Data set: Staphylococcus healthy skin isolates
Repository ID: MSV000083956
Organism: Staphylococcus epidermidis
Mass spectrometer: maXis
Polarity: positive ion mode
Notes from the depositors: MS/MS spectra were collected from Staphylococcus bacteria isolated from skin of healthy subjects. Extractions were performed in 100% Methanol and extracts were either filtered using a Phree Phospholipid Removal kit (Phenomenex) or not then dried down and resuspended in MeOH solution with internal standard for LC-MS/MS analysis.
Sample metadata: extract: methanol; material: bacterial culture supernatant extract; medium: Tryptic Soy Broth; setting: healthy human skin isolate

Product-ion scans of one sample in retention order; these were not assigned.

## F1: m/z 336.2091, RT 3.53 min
strong (>30%): 120.081 132.101 171.147 195.112 199.143
medium (5-30%): 86.095 126.054 167.121 169.136 183.136 197.129 200.152 217.126 218.136 233.171 245.125 246.130 263.144 279.169 294.177 296.193 314.187

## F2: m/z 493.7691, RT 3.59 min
strong (>30%): 116.070 229.154
medium (5-30%): 117.069 120.082 136.074 171.153 183.152 195.115 199.146 217.132 230.143 230.163 235.142 244.124 245.128 263.136 264.140 337.228 365.200 365.224 383.229 491.235

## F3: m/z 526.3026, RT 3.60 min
strong (>30%): 171.093 215.138 229.154 395.229 526.296
medium (5-30%): 116.073 181.100 183.140 216.144 217.135 219.123 227.153 228.160 230.118 230.164 239.172 263.141 268.146 312.136 312.173 411.212 413.228

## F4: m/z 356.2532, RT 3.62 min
strong (>30%): 356.254
medium (5-30%): 133.102 154.156 155.163 171.147 174.090 206.049 209.095 209.125 211.180 212.177 221.105 222.097 227.114 228.126 243.133 243.172 267.203 268.202 275.123 306.100 310.175

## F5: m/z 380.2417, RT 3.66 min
strong (>30%): 180.113 229.153 321.188
medium (5-30%): 181.115 229.118 230.154 293.198
weak (<5%): 86.090 116.068 163.084 166.085 180.081 227.107 231.172 268.159 275.184 284.168 294.200 314.660 321.132 324.227 363.184

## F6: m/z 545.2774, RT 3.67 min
strong (>30%): 116.071 211.107 229.154 244.127 245.114
medium (5-30%): 117.074 136.075 180.117 197.131 211.140 215.126 230.115 230.159 300.193 325.146 326.199 327.202 342.177 343.159 376.177 454.197 455.243

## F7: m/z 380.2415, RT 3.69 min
strong (>30%): 180.114 229.155 293.196
medium (5-30%): 102.058 116.073 118.089 168.178 181.113 183.152 195.117 199.111 230.158 244.134 247.113 294.201 303.197 311.175 321.190 322.188 327.180 349.187 361.143

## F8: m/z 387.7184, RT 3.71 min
strong (>30%): 229.154
medium (5-30%): 123.095 124.080 164.076 171.111 176.047 184.162 186.091 188.112 215.131 216.150 230.161 257.142 285.139 303.166 340.206 342.186 367.219 376.225 385.236 386.202
weak (<5%): 99.092

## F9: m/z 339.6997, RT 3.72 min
strong (>30%): 116.070 185.106 212.117 325.197
medium (5-30%): 105.035 106.034 126.049 141.102 167.072 168.091 185.067 189.078 195.090 197.131 213.124 214.117 223.081 240.064 280.179 308.182 309.207 325.151

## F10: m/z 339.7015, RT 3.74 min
strong (>30%): 116.071 212.117
medium (5-30%): 105.034 117.070 151.807 162.081 163.102 169.072 183.152 185.107 186.100 195.094 213.126 223.092 224.094 239.100 240.116 266.137 280.174 293.107 325.198 326.203

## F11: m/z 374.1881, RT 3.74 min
strong (>30%): 116.070 174.127 263.137
medium (5-30%): 84.044 106.068 129.099 136.069 147.075 217.124 231.141 233.135 243.163 244.161 252.126 259.138 261.140 274.112 309.137 326.193 341.180
weak (<5%): 197.130 207.119

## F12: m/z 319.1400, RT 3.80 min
strong (>30%): 277.128 319.138
medium (5-30%): 135.064 146.040 163.064 203.143 231.121 232.114 233.132 278.130
weak (<5%): 108.056 160.116 176.066 201.102 205.055 206.090 261.129 273.121 278.036 288.692 300.997 301.145

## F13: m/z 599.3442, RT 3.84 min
strong (>30%): 229.156 244.136 263.139 326.210 344.182 360.192
medium (5-30%): 116.071 120.077 147.076 183.149 211.141 215.140 227.102 230.099 245.128 247.121 263.109 275.103 342.178 380.159 473.268 582.260

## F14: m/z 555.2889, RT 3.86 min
strong (>30%): 120.081 163.046 215.136 223.107 229.151 236.140 264.134 326.203 360.191
medium (5-30%): 86.098 116.068 199.101 217.132 219.111 219.152 244.124 245.109 245.126 263.141 471.214 553.245 553.345

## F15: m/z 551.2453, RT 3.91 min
strong (>30%): 86.102 116.068 229.155 230.106 231.159 235.146 245.115 326.202 551.252
medium (5-30%): 183.108 195.109 211.145 213.140 215.120 226.125 231.115 263.138 279.138 366.224 377.034 490.276 549.202

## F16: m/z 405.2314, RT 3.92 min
strong (>30%): 244.129
medium (5-30%): 101.066 116.069 130.068 147.074 169.138 223.142 226.116 227.106 229.134 230.136 232.150 243.148 245.091 245.137 320.198 321.171 342.222 343.225 352.199 370.216 371.218

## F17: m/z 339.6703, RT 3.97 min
strong (>30%): 116.072 258.059 325.138
medium (5-30%): 86.094 132.103 144.079 166.132 200.078 212.040 212.055 229.159 231.130 240.056 241.055 251.199 254.135 257.078 259.067 264.141 307.102 316.198 326.135

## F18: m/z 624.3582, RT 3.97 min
strong (>30%): 229.152 622.028
medium (5-30%): 116.069 215.137 230.157
weak (<5%): 186.972 230.115 240.135 244.125 245.936 249.084 283.101 283.130 284.122 287.944 326.208 393.965 455.986 477.990 539.999 583.327 624.356

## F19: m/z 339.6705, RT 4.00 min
strong (>30%): 116.069 258.059 325.134
medium (5-30%): 120.079 181.134 185.162 193.129 213.063 221.122 230.030 231.952 241.066 242.075 249.155 251.131 265.177 277.186 295.172 296.043 307.193 308.127 322.047

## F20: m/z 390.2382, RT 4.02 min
strong (>30%): 188.142 277.154 390.233
medium (5-30%): 148.065 155.081 166.063 184.146 189.146 231.092 231.151 244.102 244.131 245.126 245.170 253.097 254.143 260.121 273.164 278.164 284.134 326.175 363.350

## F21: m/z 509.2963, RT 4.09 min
strong (>30%): 116.072 281.147 366.242 394.232
medium (5-30%): 125.068 168.017 215.098 229.156 230.151 242.174 281.108 282.151 326.200 340.202 366.209 394.187 395.197 395.236
weak (<5%): 245.101 301.178 466.245 507.245

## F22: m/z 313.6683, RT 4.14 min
strong (>30%): 116.071 273.132 301.128
medium (5-30%): 86.099 117.075 160.055 178.061 188.044 206.056 274.136 302.135
weak (<5%): 99.120 161.051 183.148 183.178 189.053 200.165 211.138 235.096 255.130 262.054 295.229

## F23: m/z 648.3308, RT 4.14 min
strong (>30%): 215.138 229.151 230.109 233.160 244.133 261.157 263.136 279.120 279.186 294.125 295.108 296.128 310.102 341.108 344.167 345.151 348.193 438.171 505.239 551.252 583.318 645.371

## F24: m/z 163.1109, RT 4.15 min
strong (>30%): 163.109
medium (5-30%): 107.052 108.055 135.051 135.077
weak (<5%): 107.017 136.079

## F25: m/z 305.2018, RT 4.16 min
strong (>30%): 305.200
medium (5-30%): 85.028 135.094 193.174 201.134 231.121
weak (<5%): 116.072 231.015 231.156 258.072 258.147 259.121 274.994 278.223 286.090

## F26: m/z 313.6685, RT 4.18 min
strong (>30%): 160.048 188.046 200.160 206.048 273.130 301.124
medium (5-30%): 111.078 116.074 155.100 178.069 183.151 195.073 196.137 212.146 229.157 241.156 252.153 273.091 274.128 295.231 302.144 303.129

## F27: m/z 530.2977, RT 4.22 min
strong (>30%): 229.152 530.294
medium (5-30%): 116.069 120.077 155.076 181.088 183.146 215.140 216.139 230.160 231.160 244.130 254.213 255.098 279.007 300.132 338.110 354.199 364.154 376.216 409.249 527.298

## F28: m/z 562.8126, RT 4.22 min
strong (>30%): 221.093 229.156 230.115 342.183 344.182
medium (5-30%): 118.084 133.088 178.088 183.151 191.098 209.127 213.089 217.135 218.123 227.104 245.110 264.116 326.167 339.199 343.192 468.218 560.295

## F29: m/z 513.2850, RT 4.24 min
strong (>30%): 171.152 217.128 229.155 245.116
medium (5-30%): 120.081 199.142 200.139 206.089 215.136 230.160 247.102 249.087 286.167 342.159 367.188 399.209 400.165 402.190 441.170 449.233 456.247 511.255

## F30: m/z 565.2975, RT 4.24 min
strong (>30%): 193.095 221.090 230.111
medium (5-30%): 118.089 120.082 171.150 198.126 199.149 200.149 226.116 227.110 229.157 231.115 245.116 269.188 326.171 326.199 329.186 331.163 344.181 446.194 468.241
